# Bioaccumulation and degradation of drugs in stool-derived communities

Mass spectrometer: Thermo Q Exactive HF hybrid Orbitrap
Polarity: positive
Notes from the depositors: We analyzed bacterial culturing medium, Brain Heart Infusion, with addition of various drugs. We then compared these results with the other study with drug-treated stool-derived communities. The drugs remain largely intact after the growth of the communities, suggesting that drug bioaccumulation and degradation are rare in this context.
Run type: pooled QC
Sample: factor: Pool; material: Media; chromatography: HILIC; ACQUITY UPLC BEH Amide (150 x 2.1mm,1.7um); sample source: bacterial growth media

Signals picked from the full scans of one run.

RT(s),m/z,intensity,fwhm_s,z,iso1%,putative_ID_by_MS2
20,144.9821,2.3e8,1,1,4,
20,214.0896,1.3e8,1,1,10,
20,141.9586,1.2e8,2,1,3,
20,113.9639,3.4e7,1,1,2,
20,114.0915,2.1e7,1,1,6,
20,103.9559,2.1e7,1,-,-,
20,121.9663,1.9e7,1,-,-,
20,105.9540,9.2e6,1,-,-,
20,123.9645,7.5e6,1,-,-,
20,139.9633,6.9e6,2,-,-,
21,287.8888,3.9e7,2,1,7,
21,159.9692,2.4e7,2,-,-,
21,305.8994,1.5e7,2,1,9,
21,359.8187,5.3e6,2,1,12,
21,285.8935,5.2e6,2,-,-,
21,182.9852,1.2e8,7,1,5,
21,328.9155,2.5e7,3,1,12,
21,163.1329,8.4e6,13,1,10,
21,186.9810,6.4e6,6,-,-,
21,139.9879,5.6e6,6,1,5,
21,589.3970,8.0e6,2,1,37,C33H57N4OS2+
21,180.9898,7.7e6,7,-,-,
22,110.0203,2.3e7,6,-,-,
22,138.9954,1.1e7,6,1,4,
22,385.2455,2.3e7,2,1,21,C19H37N4S2+
23,362.2175,1.1e7,2,1,19,
23,378.2124,1.0e7,2,1,19,
23,288.1807,1.0e7,2,1,15,
23,244.1545,7.4e6,2,-,-,
23,302.1963,7.3e6,2,1,17,C15H28NO5+
23,569.4061,6.6e6,2,-,-,
23,304.1755,6.6e6,2,1,15,
23,346.2226,5.8e6,2,1,17,
23,294.1715,2.8e7,2,1,16,
23,322.1861,8.3e6,3,1,15,
24,309.1122,3.4e7,2,1,21,C19H17O4+
24,334.1861,1.1e7,3,1,16,C15H28NO7+
24,233.0921,4.6e7,2,1,12,nalidixic acid; C12H12N2O3 [M+H]+
24,312.1377,3.5e7,2,1,15,tolazamide; C14H21N3O3S [M+H]+
24,285.0790,3.0e7,2,1,17,C16H14ClN2O+
24,332.0701,2.1e7,2,1,16,C15H14N3O4S+
24,318.1912,1.1e7,4,1,14,C15H28NO6+
24,431.2092,6.5e6,2,-,-,
24,261.1810,2.6e7,2,1,11,Carisoprodol; C12H24N2O4 [M+H]+
24,383.1522,2.3e7,2,1,23,C22H24ClN2O2+
24,453.2750,2.0e7,2,1,27,Repaglinide; C27H36N2O4 [M+H]+
24,137.1074,1.4e7,2,-,-,C8H13N2+
24,274.1650,1.2e7,2,-,-,C13H24NO5+
24,380.2281,8.3e6,2,1,20,
24,390.3214,6.5e6,2,-,-,
24,362.2902,6.3e6,1,-,-,
24,199.1126,5.9e6,2,-,-,
24,176.1282,5.7e6,2,-,-,
25,432.2383,7.4e7,2,1,26,
25,415.2116,3.1e7,2,1,28,
25,313.1911,1.5e7,2,1,23,praziquantel; C19H24N2O2 [M+H]+
25,460.2698,1.3e7,2,1,30,
25,392.2279,8.7e6,2,1,23,
25,260.1494,8.5e6,2,-,-,
25,320.2068,8.2e6,2,1,17,
25,262.1650,6.9e6,2,1,11,
25,376.2331,5.9e6,3,-,-,
25,99.0444,5.5e6,4,-,-,
25,364.2329,5.4e6,2,1,21,
25,348.2017,5.2e6,3,1,17,
25,109.0763,6.8e7,2,1,6,C6H9N2+
25,304.1092,1.8e7,2,1,17,
25,123.0918,1.5e7,2,1,7,
25,123.0806,1.3e7,2,1,10,C8H11O+
25,97.0651,1.3e7,3,-,-,
25,115.0756,7.4e6,2,-,-,
25,169.0859,7.1e6,2,-,-,
25,461.2946,5.9e6,2,1,29,
25,183.1016,5.7e6,2,-,-,
26,211.1441,6.4e7,2,1,14,
26,415.1452,3.7e7,1,1,19,C17H21F6N2O3+
26,256.1809,3.3e7,1,1,16,
26,338.2113,3.0e7,1,1,25,
26,309.0901,2.7e7,2,1,17,C17H14ClN4+
26,310.2740,2.7e7,1,1,16,
26,302.2478,2.1e7,1,1,23,
26,392.1758,2.1e7,2,1,26,Linopirdine; C26H21N3O [M+H]+
26,338.1511,2.1e7,2,1,18,
26,328.9154,2.0e7,3,1,10,
26,277.0779,1.9e7,1,1,22,
26,326.2478,1.5e7,1,1,30,
26,278.1598,1.3e7,2,1,13,
26,336.2017,1.3e7,2,1,18,
26,290.1598,1.3e7,2,1,14,
26,352.0955,1.2e7,2,1,15,
26,281.2013,1.2e7,1,1,21,
26,324.2017,8.3e6,2,-,-,
26,111.0919,8.1e6,2,-,-,
26,381.0323,7.9e6,2,-,-,
26,84.0812,7.8e6,1,-,-,
26,383.0293,7.7e6,2,-,-,
26,154.9902,5.7e6,6,-,-,
26,311.1543,5.6e6,2,-,-,
26,319.1030,5.3e6,1,-,-,
26,243.1168,5.2e6,1,-,-,
